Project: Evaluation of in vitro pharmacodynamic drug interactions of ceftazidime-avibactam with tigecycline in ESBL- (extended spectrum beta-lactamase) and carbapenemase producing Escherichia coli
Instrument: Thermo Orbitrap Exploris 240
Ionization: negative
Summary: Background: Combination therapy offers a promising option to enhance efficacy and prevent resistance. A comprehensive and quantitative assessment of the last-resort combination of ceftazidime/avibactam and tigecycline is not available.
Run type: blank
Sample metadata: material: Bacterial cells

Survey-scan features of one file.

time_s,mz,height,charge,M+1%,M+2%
124,82.030,3.3e5,-,-,-
124,65.999,2.9e5,-,-,-
124,148.052,2.9e5,-,-,-
124,90.010,2.9e5,-,-,-
124,123.057,2.9e5,-,-,-
124,105.046,2.5e5,-,-,-
124,136.052,2.4e5,-,-,-
124,147.068,2.4e5,-,-,-
124,110.036,2.3e5,-,-,-
124,150.067,2.2e5,-,-,-
124,122.036,2.1e5,-,-,-
124,173.083,2.0e5,-,-,-
124,67.030,2.0e5,-,-,-
124,66.010,2.0e5,-,-,-
124,104.026,1.9e5,-,-,-
124,144.057,1.8e5,-,-,-
124,138.067,1.7e5,-,-,-
124,116.026,1.7e5,-,-,-
124,134.073,1.7e5,-,-,-
124,175.063,1.6e5,-,-,-
124,96.057,1.4e5,-,-,-
124,116.935,1.4e5,-,-,-
124,195.977,1.4e5,-,-,-
124,107.025,1.3e5,-,-,-
124,184.063,1.3e5,-,-,-
124,81.046,1.3e5,-,-,-
124,146.073,1.2e5,-,-,-
124,107.038,1.2e5,-,-,-
124,108.020,1.1e5,-,-,-
124,79.030,1.1e5,-,-,-
124,149.047,1.0e5,-,-,-
124,234.980,9.9e4,-,-,-
124,160.052,9.1e4,-,-,-
124,161.047,8.4e4,-,-,-
124,262.959,7.9e4,-,-,-
124,121.041,7.5e4,-,-,-
124,278.005,6.7e4,-,-,-
124,289.027,6.4e4,-,-,-
124,142.041,6.2e4,-,-,-
124,154.943,6.1e4,-,-,-
124,61.988,1.2e6,-,-,-
125,134.866,7.2e5,-,-,-
125,158.911,8.2e4,-,-,-
127,141.017,7.4e5,-,-,-
127,165.907,6.0e4,-,-,-
127,161.885,6.0e4,-,-,-
127,61.988,1.3e6,-,-,-
127,196.972,9.3e5,1,7,-
127,171.068,4.5e5,1,11,-
127,107.036,2.8e5,-,-,-
127,130.041,2.2e5,-,-,-
127,133.052,2.0e5,-,-,-
127,198.079,2.0e5,-,-,-
127,172.063,1.9e5,-,-,-
127,225.090,1.6e5,-,-,-
127,363.944,1.4e5,-,-,-
127,200.094,1.4e5,-,-,-
127,233.985,1.4e5,-,-,-
127,283.906,1.4e5,-,-,-
127,184.063,1.2e5,-,-,-
127,212.094,1.2e5,-,-,-
127,189.078,1.2e5,-,-,-
127,314.022,1.1e5,-,-,-
127,185.084,1.1e5,-,-,-
127,285.905,1.1e5,-,-,-
127,239.105,1.1e5,-,-,-
127,177.078,1.0e5,-,-,-
127,237.090,9.9e4,-,-,-
127,196.063,9.6e4,-,-,-
127,331.883,9.0e4,-,-,-
127,295.866,8.7e4,-,-,-
127,235.983,7.7e4,-,-,-
127,169.052,7.6e4,-,-,-
127,190.074,7.0e4,-,-,-
127,248.582,6.9e4,-,-,-
127,188.094,6.8e4,-,-,-
127,211.074,6.6e4,-,-,-
127,401.664,6.4e4,-,-,-
127,254.839,6.2e4,-,-,-
127,195.969,6.1e4,-,-,-
127,158.073,6.0e4,-,-,-
127,182.047,5.9e4,-,-,-
127,174.067,5.7e4,-,-,-
128,213.090,1.7e5,-,-,-
128,210.079,1.3e5,-,-,-
128,183.068,1.3e5,-,-,-
128,365.943,1.2e5,-,-,-
128,293.868,7.6e4,-,-,-
128,187.063,6.9e4,-,-,-
129,61.988,1.3e6,-,-,-
129,145.052,3.1e5,-,-,-
129,107.045,2.9e5,-,-,-
129,65.999,2.0e5,-,-,-
129,114.936,1.3e5,-,-,-
129,497.168,1.1e5,1,24,-
129,96.057,1.0e5,-,-,-
130,61.018,1.9e6,-,-,-
132,65.015,1.5e6,-,-,-
132,107.045,2.6e5,-,-,-
133,134.865,1.8e6,-,-,-
